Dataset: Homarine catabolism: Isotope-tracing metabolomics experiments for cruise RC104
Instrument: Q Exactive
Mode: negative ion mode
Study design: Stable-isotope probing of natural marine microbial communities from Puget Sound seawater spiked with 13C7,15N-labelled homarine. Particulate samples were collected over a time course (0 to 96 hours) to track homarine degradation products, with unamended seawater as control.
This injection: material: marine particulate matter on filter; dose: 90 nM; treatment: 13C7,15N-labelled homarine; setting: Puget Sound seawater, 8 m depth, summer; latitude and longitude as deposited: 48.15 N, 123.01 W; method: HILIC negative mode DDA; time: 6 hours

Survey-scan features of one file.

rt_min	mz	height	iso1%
12.03	261.9130	1.5e4	-
12.03	301.9244	1.4e4	-
12.03	107.0367	1.3e4	-
12.03	199.1696	1.2e4	-
12.06	121.0282	6.4e4	-
12.06	141.0003	5.5e4	-
12.06	101.0595	5.4e4	-
12.06	192.9756	1.6e4	-
12.08	159.0666	3.5e4	-
12.08	137.0345	2.7e4	-
12.08	194.9693	1.6e4	-
12.08	94.9125	1.4e4	-
12.10	166.0534	5.6e4	-
12.10	211.2792	4.1e4	-
12.10	212.1325	3.0e4	-
12.10	241.9226	1.5e4	-
12.12	145.0494	6.3e4	-
12.12	61.0166	3.5e4	-
12.12	250.9217	1.3e4	-
12.15	198.9554	4.2e4	-
12.15	94.9629	3.0e4	-
12.17	214.0807	1.1e5	-
12.17	98.9477	2.9e4	-
12.19	288.9577	2.3e4	-
12.19	322.9182	1.5e4	-
12.19	94.0285	1.3e4	-
12.21	61.0004	9.6e4	-
12.21	61.0166	6.5e4	-
12.21	131.0450	3.6e4	-
12.21	160.9532	1.5e4	-
12.25	104.0340	6.6e4	-
12.25	121.0283	5.3e4	-
12.25	136.8619	3.1e4	-
12.25	113.0231	1.2e4	-
12.27	61.1150	7.5e4	-
12.27	214.0479	3.0e4	-
12.27	133.0396	1.8e4	-
12.29	151.0553	3.6e4	-
12.29	119.0238	1.8e4	-
12.29	116.9583	1.4e4	-
12.31	74.0234	4.4e4	-
12.31	211.2789	3.9e4	-
12.31	144.0142	3.8e4	-
12.31	116.9273	3.3e4	-
12.31	106.9424	2.2e4	-
12.34	144.9743	3.1e4	-
12.34	150.0582	2.9e4	-
12.34	149.0549	2.6e4	-
12.34	61.9980	2.4e4	-
12.34	270.0655	2.0e4	-
12.34	140.9181	1.7e4	-
12.34	96.9105	1.7e4	-
12.34	133.0589	1.5e4	-
12.36	102.0547	1.0e5	-
12.36	186.0250	7.3e4	-
12.36	157.0148	7.0e4	-
12.36	61.0165	6.4e4	-
12.36	147.0418	6.2e4	-
12.36	107.0652	2.2e4	-
12.36	168.0269	2.1e4	-
12.36	150.0519	2.1e4	-
12.36	181.0133	2.0e4	-
12.36	192.0388	1.9e4	-
12.36	202.0038	1.8e4	-
12.36	100.0027	1.4e4	-
12.36	284.0088	1.2e4	-
12.38	226.0178	2.0e4	-
12.38	202.0051	1.8e4	-
12.38	134.0479	1.7e4	-
12.38	202.0727	1.7e4	-
12.38	212.0254	1.5e4	-
12.38	302.0066	1.3e4	-
12.40	145.0510	9.8e4	-
12.40	92.0241	9.4e4	-
12.40	136.0505	7.2e4	-
12.40	105.0445	7.1e4	-
12.40	120.0555	6.4e4	-
12.40	163.0616	6.4e4	-
12.40	134.0348	6.2e4	-
12.40	133.0508	6.1e4	-
12.40	122.0348	5.8e4	-
12.40	110.0347	4.4e4	-
12.40	157.0510	4.3e4	-
12.40	159.0666	3.8e4	-
12.40	124.0504	3.8e4	-
12.40	147.0665	3.7e4	-
12.40	186.0777	3.3e4	-
12.40	138.0662	3.2e4	-
12.40	96.0554	2.6e4	-
12.40	177.0773	2.4e4	-
12.40	136.8619	2.2e4	-
12.40	90.0084	2.1e4	-
12.40	108.0554	1.5e4	-
12.40	172.0619	1.5e4	-
12.40	119.0602	1.5e4	-
12.40	173.0824	1.5e4	-
12.40	154.0864	1.4e4	-
12.40	211.7863	1.3e4	-
12.40	99.9245	1.3e4	-
12.40	185.0825	1.2e4	-
12.41	148.0505	5.6e4	-
12.41	121.0507	5.4e4	-
12.41	95.0238	4.1e4	-
12.41	144.0556	2.7e4	-
12.41	97.9718	2.4e4	-
12.41	146.0713	2.1e4	-
12.44	61.0256	1.7e4	-
12.44	143.0340	1.4e4	-
12.44	198.0780	1.4e4	-
12.46	61.0005	1.1e5	-
12.46	244.0160	3.0e4	-
12.46	212.3615	1.5e4	-
12.46	239.1397	1.3e4	-
12.46	248.9730	1.2e4	-
12.48	128.0341	8.2e4	-
12.48	343.9946	4.5e4	-
12.48	61.0359	3.6e4	-
12.48	188.0225	1.5e4	-
12.50	131.0814	3.1e4	-
12.50	136.8619	2.2e4	-
12.50	143.9145	1.4e4	-
12.53	146.0964	1.8e4	-
12.53	160.0612	1.5e4	-
12.53	503.1618	1.2e4	-
12.55	61.1149	8.9e4	-
12.55	61.0167	5.9e4	-
12.55	159.0290	1.3e4	-
12.57	212.8742	5.0e4	-
12.57	211.2791	4.9e4	-
12.57	110.0428	1.9e4	-
12.57	212.1231	1.4e4	-
12.57	161.0822	1.3e4	-
12.59	145.0509	9.6e4	-
12.59	134.0348	5.8e4	-
12.59	317.0545	5.4e4	-
12.59	157.0510	4.8e4	-
12.59	121.0507	4.3e4	-
12.59	174.0875	3.3e4	-
12.59	90.0084	2.3e4	-
12.59	187.0617	1.5e4	-
12.60	61.0171	3.5e4	-
12.63	125.8979	2.1e4	-
12.63	127.8961	1.4e4	-
12.65	136.0505	8.4e4	-
12.65	163.0616	5.4e4	-
12.65	107.0431	5.3e4	-
12.65	131.0351	5.1e4	-
12.65	121.0507	5.1e4	-
12.65	66.0085	3.6e4	-
12.65	136.8619	2.6e4	-
12.65	131.0338	2.2e4	-
12.65	193.0711	2.1e4	-
12.65	206.1623	1.9e4	-
12.65	173.0824	1.6e4	-
12.65	164.0455	1.6e4	-
12.65	139.0502	1.5e4	-
12.65	233.9338	1.5e4	-
12.65	184.0621	1.3e4	-
12.67	92.0241	1.1e5	-
12.67	145.0509	1.0e5	-
12.67	82.0285	1.0e5	-
12.67	65.0132	9.8e4	-
12.67	148.0506	7.5e4	-
12.67	107.0238	6.1e4	-
12.67	122.0348	6.1e4	-
12.67	86.0234	6.0e4	-
12.67	68.0129	5.9e4	-
12.67	125.0344	4.7e4	-
12.67	110.0347	4.5e4	-
12.67	111.0551	4.4e4	-
12.67	111.0187	3.8e4	-
12.67	138.0662	3.2e4	-
12.67	65.9972	3.0e4	-
12.67	113.0344	2.4e4	-
12.67	127.0501	1.8e4	-
12.67	172.0620	1.8e4	-
12.67	84.0190	1.6e4	-
12.67	266.9200	1.6e4	-
12.67	133.0589	1.5e4	-
12.67	166.0612	1.2e4	-
12.69	141.0003	6.6e4	-
12.69	94.9629	3.4e4	-
12.69	264.9109	1.5e4	-
12.69	61.0255	1.5e4	-
12.72	61.0167	6.6e4	-
12.74	212.1308	3.6e4	-
12.74	274.9446	2.0e4	-
12.74	340.9162	1.8e4	-
12.74	250.9627	1.7e4	-
12.74	161.0444	1.6e4	-
12.74	116.8985	1.2e4	-
12.76	302.9212	1.7e4	-
12.78	61.1149	9.1e4	-
12.78	61.0008	7.8e4	-
12.78	61.0361	3.7e4	-
12.78	212.0181	3.5e4	-
12.78	208.9492	2.6e4	-
12.80	129.0181	2.1e4	-
12.80	311.3979	1.6e4	-
12.80	61.0020	1.5e4	-
12.80	157.0108	1.3e4	-
12.80	254.9124	1.3e4	-
12.82	145.0509	9.4e4	-
12.82	130.0398	6.2e4	-
12.82	121.0507	5.9e4	-
12.82	118.0398	5.4e4	-
12.82	133.0508	5.3e4	-
12.82	159.0666	3.6e4	-
12.82	149.0458	3.0e4	-
12.82	341.1085	2.9e4	-
12.82	264.4120	1.7e4	-
12.82	119.0602	1.6e4	-
12.82	138.0297	1.5e4	-
12.82	173.0459	1.5e4	-
12.84	133.0396	1.7e4	-
12.84	221.1540	1.4e4	-
12.86	132.0290	8.0e4	-
12.86	255.9227	2.3e4	-
12.89	157.9969	1.5e4	-
12.91	253.9240	1.7e4	-
12.93	256.9218	1.8e4	-
12.93	239.1397	1.4e4	-
12.95	263.9115	2.8e4	-
12.95	267.9023	2.1e4	-
12.95	172.0093	1.9e4	-
12.95	245.9134	1.5e4	-
12.97	211.2789	4.2e4	-
12.97	173.9767	3.0e4	-
12.97	193.9724	2.8e4	-
12.97	293.1757	1.7e4	-
12.99	147.0288	5.7e4	-
12.99	296.8974	2.0e4	-
12.99	301.9244	1.6e4	-
12.99	215.0821	1.6e4	-
12.99	251.4223	1.5e4	-
12.99	248.9729	1.3e4	-
13.01	138.0185	2.0e4	-
13.01	134.9849	1.5e4	-
13.07	117.0181	1.1e5	-
13.07	61.1150	8.1e4	-
13.07	211.2792	4.9e4	-
13.07	254.4247	1.6e4	-
13.09	61.0167	5.2e4	-
13.09	232.9643	1.7e4	-
13.09	288.9088	1.6e4	-
13.09	298.9031	1.5e4	-
13.12	145.0132	2.6e4	-
13.12	101.0231	2.5e4	-
13.12	141.9653	2.2e4	-
13.12	166.0612	1.8e4	-
13.12	212.0256	1.6e4	-
13.12	154.0863	1.5e4	-
13.12	164.9384	1.4e4	-
13.14	61.0007	1.0e5	-
13.14	94.9917	3.8e4	-
13.14	220.9440	2.5e4	-
13.14	274.9090	2.0e4	-
13.14	233.9338	1.6e4	-
13.14	264.9107	1.5e4	-
13.16	92.0241	1.1e5	-
13.16	82.0397	7.7e4	-
13.16	134.0348	7.2e4	-
13.16	131.0351	6.2e4	-
13.16	122.0347	6.0e4	-
13.16	68.0129	5.9e4	-
13.16	107.0238	5.7e4	-
13.16	150.0662	5.3e4	-
13.16	110.0347	5.2e4	-
13.16	111.0551	4.7e4	-
13.16	108.0190	4.0e4	-
13.16	147.0665	3.7e4	-
13.16	125.0344	2.9e4	-
13.16	94.0033	2.5e4	-
13.16	134.0712	2.3e4	-
13.16	140.0454	1.9e4	-
13.16	187.0618	1.8e4	-
13.16	136.8619	1.7e4	-
13.16	139.0501	1.5e4	-
13.16	98.0346	1.5e4	-
13.16	216.0884	1.4e4	-
13.16	195.0292	1.3e4	-
13.17	65.0132	9.2e4	-
13.17	124.0504	5.1e4	-
13.17	159.0666	4.4e4	-
13.17	66.0084	3.7e4	-
13.17	135.0552	2.5e4	-
13.17	119.0238	2.3e4	-
13.17	113.0344	2.3e4	-
13.17	172.0619	2.3e4	-
13.17	116.0241	2.3e4	-
13.17	104.0241	2.0e4	-
13.17	84.0190	1.8e4	-
13.17	173.0824	1.8e4	-
13.17	69.0081	1.7e4	-
13.17	135.0300	1.5e4	-
13.17	119.0602	1.5e4	-
13.17	151.0614	1.4e4	-
13.17	122.9664	1.3e4	-
13.20	150.0299	1.6e4	-
13.20	245.9134	1.5e4	-
13.22	96.9761	4.0e4	-
13.22	248.9650	2.4e4	-
13.24	256.2360	2.1e4	-
13.24	87.0187	1.7e4	-
13.26	147.0288	4.0e4	-
13.26	150.9584	3.6e4	-
13.26	235.1209	1.7e4	-
13.26	109.0758	1.4e4	-
13.29	167.9962	2.6e4	-
13.29	199.9563	1.7e4	-
13.29	61.0251	1.4e4	-
13.29	262.9115	1.4e4	-
13.29	347.8814	1.3e4	-
13.29	276.9420	1.2e4	-
13.31	136.9783	1.8e4	-
13.31	250.9627	1.5e4	-
13.31	164.0819	1.3e4	-
13.33	273.1567	7.1e4	17
13.33	61.0171	4.1e4	-
13.33	421.0752	2.1e4	-
13.33	316.9011	1.7e4	-
13.33	157.0106	1.4e4	-
13.33	257.9209	1.4e4	-
13.35	301.1627	7.7e4	-
13.35	61.0164	7.5e4	-
13.35	131.0351	7.0e4	-
13.35	121.0507	5.5e4	-
13.35	144.0556	2.5e4	-
13.35	152.0454	2.5e4	-
13.35	202.0727	1.9e4	-
13.35	187.0619	1.7e4	-
13.35	105.9346	1.6e4	-
13.35	143.9145	1.4e4	-
13.37	171.0667	4.6e4	-
13.37	61.0168	4.5e4	-
13.37	90.0084	3.5e4	-
13.37	211.9116	3.3e4	-
13.37	93.0081	3.2e4	-
13.37	175.0617	3.2e4	-
13.37	142.9620	2.6e4	-
13.37	198.0779	2.1e4	-
13.37	244.9249	1.7e4	-
13.37	190.0726	1.7e4	-
13.37	96.9104	1.6e4	-
13.37	164.9384	1.6e4	-
13.37	120.0191	1.4e4	-
13.39	211.0665	1.2e4	-
13.41	264.9428	2.1e4	-
13.41	161.0823	1.5e4	-
13.41	159.0288	1.4e4	-
13.41	158.9553	1.2e4	-
13.43	212.0163	3.4e4	-
13.45	198.9554	4.5e4	-
13.45	264.9105	1.8e4	-
13.45	251.9205	1.2e4	-
13.48	121.0283	8.5e4	-
13.48	259.1409	6.2e4	16
13.48	61.0359	2.9e4	-
13.48	116.0191	1.5e4	-
13.48	221.9431	1.4e4	-
13.50	208.9492	3.6e4	-
13.50	136.8619	1.6e4	-
13.52	266.9200	1.5e4	-
13.54	150.9583	3.5e4	-
13.54	61.0021	1.8e4	-
13.57	232.9643	1.2e4	-
13.58	145.0509	1.0e5	-
13.58	133.0131	9.5e4	-
13.58	115.0024	2.7e4	-
13.58	288.9578	2.4e4	-
13.58	181.0133	1.9e4	-
13.58	61.0256	1.8e4	-
13.58	133.0395	1.7e4	-
13.58	267.9022	1.4e4	-
13.58	221.4445	1.3e4	-
13.60	191.9748	8.5e4	-
13.60	61.0164	7.8e4	-
13.63	188.9535	3.5e4	-
13.63	258.9439	2.9e4	-
13.63	82.0047	2.5e4	-
13.65	173.0460	1.9e4	-
13.65	250.9219	1.9e4	-
13.65	89.0132	1.5e4	-
13.67	152.9850	1.9e4	-
13.67	311.3982	1.4e4	-
13.67	262.9120	1.3e4	-
13.67	165.0772	1.3e4	-
13.67	290.9221	1.3e4	-
13.70	172.9759	1.0e5	-
13.70	256.9463	6.4e4	-
13.70	149.9616	3.3e4	-
13.70	93.0164	2.0e4	-
13.70	222.9142	1.7e4	-
13.70	133.0589	1.6e4	-
13.72	145.0509	1.1e5	-
13.72	61.1150	7.9e4	-
13.72	131.0351	6.4e4	-
13.72	211.2788	4.3e4	-
13.72	174.9735	3.4e4	-
13.72	135.9815	3.3e4	-
